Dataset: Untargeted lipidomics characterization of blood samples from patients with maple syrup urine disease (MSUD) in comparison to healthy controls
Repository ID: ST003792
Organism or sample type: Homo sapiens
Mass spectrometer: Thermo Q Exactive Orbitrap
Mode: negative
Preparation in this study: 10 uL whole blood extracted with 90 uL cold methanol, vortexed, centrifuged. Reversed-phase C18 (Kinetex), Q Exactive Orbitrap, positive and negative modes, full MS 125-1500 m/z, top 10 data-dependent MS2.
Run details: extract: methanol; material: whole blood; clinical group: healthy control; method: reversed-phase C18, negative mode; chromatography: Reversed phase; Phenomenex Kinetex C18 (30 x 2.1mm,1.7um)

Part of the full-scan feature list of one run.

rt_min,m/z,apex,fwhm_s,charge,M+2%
3.59,729.635,2.3e5,5,-,-
3.59,983.741,2.2e5,5,-,-
3.59,752.677,1.6e5,7,-,-
3.59,1153.894,9.7e4,9,-,-
3.60,1008.800,2.0e5,5,-,-
3.60,961.769,1.7e5,4,-,-
3.60,948.715,1.6e5,8,1,-
3.60,678.640,1.5e5,4,-,-
3.60,921.694,1.1e5,8,-,-
3.60,976.745,9.6e4,8,-,-
3.60,997.768,9.0e4,5,-,-
3.62,974.822,2.5e5,4,-,-
3.62,674.645,2.5e5,4,-,-
3.62,904.871,1.7e5,4,-,-
3.62,762.623,1.6e5,3,-,-
3.62,790.655,1.5e5,4,-,-
3.62,740.676,1.5e5,4,-,-
3.62,988.837,1.3e5,4,-,-
3.62,778.692,7.2e4,5,-,-
3.62,793.585,6.7e4,15,-,-
3.62,536.407,4.6e4,13,-,-
3.62,417.341,4.2e4,48,-,-
3.64,699.549,2.1e5,3,-,-
3.64,890.721,2.1e5,5,1,-
3.64,999.783,6.5e4,6,1,-
3.64,702.546,4.6e4,6,-,-
3.65,680.656,3.0e5,4,1,-
3.65,953.745,2.4e5,5,-,-
3.65,651.648,2.3e5,3,-,-
3.65,958.742,2.2e5,6,1,-
3.65,662.645,2.2e5,3,-,-
3.65,881.701,2.1e5,4,1,-
3.65,699.625,2.1e5,5,-,-
3.65,943.761,1.9e5,4,-,-
3.65,134.893,1.8e5,15,-,-
3.65,1001.802,1.2e5,3,-,-
3.65,867.711,1.1e5,3,-,-
3.65,942.752,1.0e5,4,-,-
3.65,848.652,1.0e5,19,-,-
3.65,978.757,9.3e4,4,1,-
3.65,753.681,9.3e4,5,-,-
3.65,136.890,8.2e4,13,-,-
3.65,395.390,7.5e4,52,-,-
3.65,870.678,6.5e4,9,-,-
3.65,236.992,5.8e4,22,-,-
3.65,255.245,4.0e4,39,-,-
3.66,904.737,1.9e5,3,-,-
3.66,391.306,1.3e5,57,-,-
3.66,1044.837,1.1e5,3,-,-
3.66,847.645,1.0e5,19,-,-
3.66,418.326,5.2e4,44,-,-
3.66,613.560,5.0e4,14,-,-
3.67,932.725,3.1e5,7,-,-
3.67,676.661,2.5e5,3,1,20
3.67,869.724,1.3e5,4,1,-
3.67,673.563,4.5e4,7,-,-
3.67,467.411,3.6e4,41,-,-
3.68,720.688,2.6e5,3,1,-
3.68,906.705,2.5e5,6,-,-
3.68,994.821,1.5e5,3,1,-
3.68,945.778,1.5e5,4,1,-
3.68,670.629,1.4e5,3,-,-
3.68,1209.933,3.6e4,3,-,-
3.68,821.634,3.3e4,10,-,-
3.68,795.552,3.2e4,12,-,-
3.68,843.595,2.7e4,4,-,-
3.69,936.750,2.8e5,4,1,24
3.69,1082.852,1.2e5,2,1,-
3.69,750.699,7.3e4,3,-,-
3.69,507.515,5.5e4,3,-,-
3.69,895.744,5.1e4,3,-,-
3.69,811.534,3.8e4,12,-,-
3.69,673.482,3.1e4,16,-,-
3.70,935.742,2.7e5,6,-,-
3.70,641.573,2.6e5,13,1,15
3.70,677.551,1.3e5,8,1,-
3.70,962.766,1.1e5,5,-,-
3.70,704.569,8.6e4,9,-,-
3.70,782.725,6.2e4,2,-,-
3.70,1108.868,5.4e4,2,-,-
3.70,871.737,5.2e4,4,-,-
3.70,985.807,4.2e4,5,-,-
3.70,667.516,3.6e4,6,-,-
3.70,549.424,3.3e4,11,-,-
3.71,445.369,8.6e4,4,-,-
3.71,947.796,8.1e4,3,1,-
3.71,687.579,4.3e4,6,-,-
3.71,843.854,4.3e4,3,-,-
3.71,421.203,4.2e4,11,-,-
3.71,875.673,3.9e4,10,-,-
3.71,788.674,2.7e4,8,-,-
3.72,961.805,3.0e5,5,1,19
3.72,960.754,1.5e5,8,1,-
3.72,936.794,1.3e5,4,-,-
3.72,860.771,4.8e4,3,-,-
3.72,426.368,2.8e4,10,-,-
3.73,722.704,2.7e5,3,1,-
3.73,761.559,1.4e5,8,1,-
3.73,834.757,5.2e4,3,-,-
3.73,987.827,3.9e4,3,-,-
